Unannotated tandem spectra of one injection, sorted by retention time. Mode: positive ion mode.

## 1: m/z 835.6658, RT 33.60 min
strong (>30%): 184.1181
medium (5-30%): 653.6960 777.6440
weak (<5%): 124.9881 185.0470

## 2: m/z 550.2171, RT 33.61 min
strong (>30%): 384.7510 426.7940 468.8380
medium (5-30%): 221.0320 222.0451 223.0880 224.9610 226.0730 239.0450 241.0070 356.8990 383.8190 497.2950 510.8360

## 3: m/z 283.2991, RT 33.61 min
strong (>30%): 88.0141 142.0941
medium (5-30%): 54.9171

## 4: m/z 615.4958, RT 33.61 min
strong (>30%): 264.2241 266.1111 341.1030 355.6920 383.4220 383.7430 398.7870 425.9010 467.9101 580.5950
medium (5-30%): 89.0140 369.3500 551.9520 597.2141

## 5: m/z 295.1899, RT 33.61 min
strong (>30%): 225.0960 226.0330
medium (5-30%): 57.0000 58.9790 72.9411 73.9720 87.0120 91.0220 92.0410 222.1060 226.9851 227.9580
weak (<5%): 58.0560 278.1111

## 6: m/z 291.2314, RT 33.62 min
strong (>30%): 57.0061 121.0041 123.0390 197.0020
medium (5-30%): 58.9440 84.9850 95.0181 101.0420 104.9870 147.0890 149.0730 213.0700 230.8450 273.3210

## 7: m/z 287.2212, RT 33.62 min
strong (>30%): 54.9840 56.9600 69.0260 98.9970 109.0731 111.0670 124.9921 160.9530 203.1550 227.2590 269.1520
medium (5-30%): 81.0761 135.1040 162.8471

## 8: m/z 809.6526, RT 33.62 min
strong (>30%): 184.0540 626.5861
medium (5-30%): 146.9710 185.0770 604.5350 750.5991
weak (<5%): 124.9350 625.6201 626.2260

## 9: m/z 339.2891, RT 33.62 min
strong (>30%): 54.9401 56.9240 68.9900 71.0440 81.0431 83.1050 95.1050 97.1000 111.1090 121.0730 135.1320 283.1211 304.3550 322.3770

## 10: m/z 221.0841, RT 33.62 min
strong (>30%): 148.9391
medium (5-30%): 45.0020 57.0220 73.0530 74.9150 91.1060 93.0510 121.1391 135.0591 177.0311
weak (<5%): 68.9880 109.1160 138.9920 209.0290

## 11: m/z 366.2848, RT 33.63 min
strong (>30%): 57.0170 59.0080 81.0750 83.0261 101.0901
medium (5-30%): 71.0290 88.1131 94.8850 109.0160 111.1140 115.1320 123.0750 142.0530 349.1451

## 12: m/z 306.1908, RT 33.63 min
strong (>30%): 99.0500
medium (5-30%): 71.0821 73.1040 288.1031
weak (<5%): 56.9130 85.1160 108.9130 113.1030 119.9781 164.9831 204.8710 229.9711 274.3150 278.1871

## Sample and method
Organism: Homo sapiens
Acquired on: Orbitrap Eclipse
Sample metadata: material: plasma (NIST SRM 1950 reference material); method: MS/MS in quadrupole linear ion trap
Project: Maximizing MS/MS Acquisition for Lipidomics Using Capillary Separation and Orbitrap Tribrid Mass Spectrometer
